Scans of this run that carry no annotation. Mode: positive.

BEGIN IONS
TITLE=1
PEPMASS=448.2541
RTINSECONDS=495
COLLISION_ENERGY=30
65.1044 24
88.1120 100
123.0801 22
156.2402 23
295.2562 28
END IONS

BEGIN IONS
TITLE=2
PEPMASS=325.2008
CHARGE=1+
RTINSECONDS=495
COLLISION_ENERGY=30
86.2558 96
127.0745 100
139.5261 99
222.6321 94
END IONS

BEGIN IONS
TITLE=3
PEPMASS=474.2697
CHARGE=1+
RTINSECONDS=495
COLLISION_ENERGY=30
88.1120 100
130.9672 33
145.0411 36
191.9870 38
END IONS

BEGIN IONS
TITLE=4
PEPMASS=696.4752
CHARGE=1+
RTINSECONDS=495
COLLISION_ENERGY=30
73.1490 72
259.9001 100
432.2935 86
END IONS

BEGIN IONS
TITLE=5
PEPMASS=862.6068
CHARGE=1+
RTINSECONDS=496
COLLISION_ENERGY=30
120.2007 4
137.5257 4
184.0732 100
219.9174 5
581.7780 5
END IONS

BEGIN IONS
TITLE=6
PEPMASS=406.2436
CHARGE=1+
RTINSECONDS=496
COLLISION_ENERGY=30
64.5039 86
108.1661 83
116.8019 89
141.6528 80
165.0720 85
291.9465 100
END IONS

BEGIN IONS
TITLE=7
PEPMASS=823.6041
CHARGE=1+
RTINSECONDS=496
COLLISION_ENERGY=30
102.0915 3
123.1165 15
184.0731 16
202.1072 12
283.2643 9
284.1861 15
324.2182 3
340.3208 100
341.3251 5
366.3362 5
402.2135 6
623.4955 22
705.5690 2
823.6046 57
END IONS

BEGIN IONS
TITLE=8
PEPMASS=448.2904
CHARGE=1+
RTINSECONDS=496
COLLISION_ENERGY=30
70.8913 24
88.1121 100
91.9595 23
239.2782 21
342.2981 22
344.2005 25
401.1826 24
END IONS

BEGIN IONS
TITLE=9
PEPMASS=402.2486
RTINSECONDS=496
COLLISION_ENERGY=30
88.1120 100
293.6828 44
325.1654 41
326.2639 50
END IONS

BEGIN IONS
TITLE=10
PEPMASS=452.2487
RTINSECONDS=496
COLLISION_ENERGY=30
66.0250 55
72.9507 54
84.8793 57
96.8902 61
123.0808 65
133.0863 100
263.7175 56
END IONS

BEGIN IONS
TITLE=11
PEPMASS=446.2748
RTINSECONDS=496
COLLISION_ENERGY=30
88.1121 100
128.1404 42
246.8949 38
266.0478 42
END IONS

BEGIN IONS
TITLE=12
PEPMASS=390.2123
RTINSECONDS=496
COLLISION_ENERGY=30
64.5928 7
65.1662 6
71.0857 11
74.3609 7
88.1123 10
88.5082 7
88.7904 6
149.0234 100
END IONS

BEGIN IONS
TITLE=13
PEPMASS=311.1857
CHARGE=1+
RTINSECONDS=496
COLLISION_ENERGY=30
50.0933 80
58.1290 84
60.7131 76
74.6298 85
107.3016 79
136.2283 80
142.0194 100
168.9407 100
200.5737 85
219.0433 98
END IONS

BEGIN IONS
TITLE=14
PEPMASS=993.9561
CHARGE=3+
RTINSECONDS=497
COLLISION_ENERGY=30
216.1235 42
300.0215 34
424.1310 27
683.8214 28
762.3629 29
993.9601 100
END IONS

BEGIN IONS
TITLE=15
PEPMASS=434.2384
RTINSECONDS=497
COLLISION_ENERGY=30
78.4470 46
79.7012 46
88.1119 100
265.9300 54
322.3822 51
END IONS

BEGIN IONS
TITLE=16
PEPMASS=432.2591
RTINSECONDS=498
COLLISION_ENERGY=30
88.1122 100
140.3982 28
224.7245 36
END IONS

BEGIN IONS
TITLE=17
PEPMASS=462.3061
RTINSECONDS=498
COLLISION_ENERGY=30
97.0651 100
99.0441 83
102.1278 96
192.8721 77
303.1990 68
393.3309 67
END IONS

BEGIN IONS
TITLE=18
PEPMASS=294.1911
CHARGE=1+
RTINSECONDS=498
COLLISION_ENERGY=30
55.7211 86
58.1525 97
69.8169 100
75.8384 80
80.3336 88
80.7793 87
226.6367 87
END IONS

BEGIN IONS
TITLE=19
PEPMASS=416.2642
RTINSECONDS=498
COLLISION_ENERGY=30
64.9366 38
88.1121 100
113.1391 42
121.8710 37
189.0028 43
196.0769 44
204.8005 35
END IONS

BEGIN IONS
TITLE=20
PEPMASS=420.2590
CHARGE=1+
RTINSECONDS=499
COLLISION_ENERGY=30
59.0601 100
85.1052 55
89.1155 53
387.0134 57
END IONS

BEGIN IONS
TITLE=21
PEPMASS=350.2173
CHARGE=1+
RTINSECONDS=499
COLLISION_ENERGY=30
50.6943 76
57.8609 75
63.6062 100
65.4820 80
66.1403 79
87.3845 79
88.1114 88
137.2336 90
178.8872 90
END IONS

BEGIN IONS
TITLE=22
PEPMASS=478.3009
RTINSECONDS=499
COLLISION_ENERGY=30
53.6691 13
59.0603 21
64.5805 13
88.1118 100
141.4746 13
163.5507 14
175.3654 13
END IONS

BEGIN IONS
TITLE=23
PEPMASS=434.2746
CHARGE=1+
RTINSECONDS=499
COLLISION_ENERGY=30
57.2791 47
57.6282 45
80.8293 46
88.1121 100
92.9884 47
104.8118 41
211.5198 40
335.6327 41
337.9388 41
END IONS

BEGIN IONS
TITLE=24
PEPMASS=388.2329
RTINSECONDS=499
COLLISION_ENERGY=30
54.1579 20
88.1116 100
165.3240 25
END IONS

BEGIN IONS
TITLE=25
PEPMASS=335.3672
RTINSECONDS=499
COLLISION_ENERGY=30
55.2976 77
71.0446 69
123.0802 100
127.7974 76
296.1284 80
END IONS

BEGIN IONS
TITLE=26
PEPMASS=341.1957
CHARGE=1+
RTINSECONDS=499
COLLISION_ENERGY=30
97.0647 70
193.2420 64
210.0667 64
216.2263 100
336.6504 61
END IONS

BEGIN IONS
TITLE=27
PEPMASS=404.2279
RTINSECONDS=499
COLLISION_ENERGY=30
54.2039 49
77.8093 56
83.2300 53
88.1120 100
94.0566 54
94.5778 52
268.6745 46
279.3726 52
389.7489 58
END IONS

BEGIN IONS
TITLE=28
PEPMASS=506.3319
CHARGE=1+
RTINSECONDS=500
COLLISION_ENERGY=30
88.1122 100
99.0440 74
137.0587 55
169.8294 49
197.9748 53
END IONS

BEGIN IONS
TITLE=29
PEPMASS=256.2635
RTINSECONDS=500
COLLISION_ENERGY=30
51.6248 14
72.7756 19
104.5989 16
151.8047 19
256.2634 100
END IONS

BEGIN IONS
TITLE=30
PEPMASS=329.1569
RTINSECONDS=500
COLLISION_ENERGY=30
58.0024 100
68.1908 89
76.6398 89
249.3567 95
END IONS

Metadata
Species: Caenorhabditis elegans
MS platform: Thermo Orbitrap ID-X Tribrid
Time: day 1 adult
Material: whole worms (day 1 adults)
Method: positive mode lipidomics, C18
Genotype: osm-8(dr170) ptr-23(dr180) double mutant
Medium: NGM plates with OP50, 51 mM NaCl
Sample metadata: sample source: C.Elegans tissue
Data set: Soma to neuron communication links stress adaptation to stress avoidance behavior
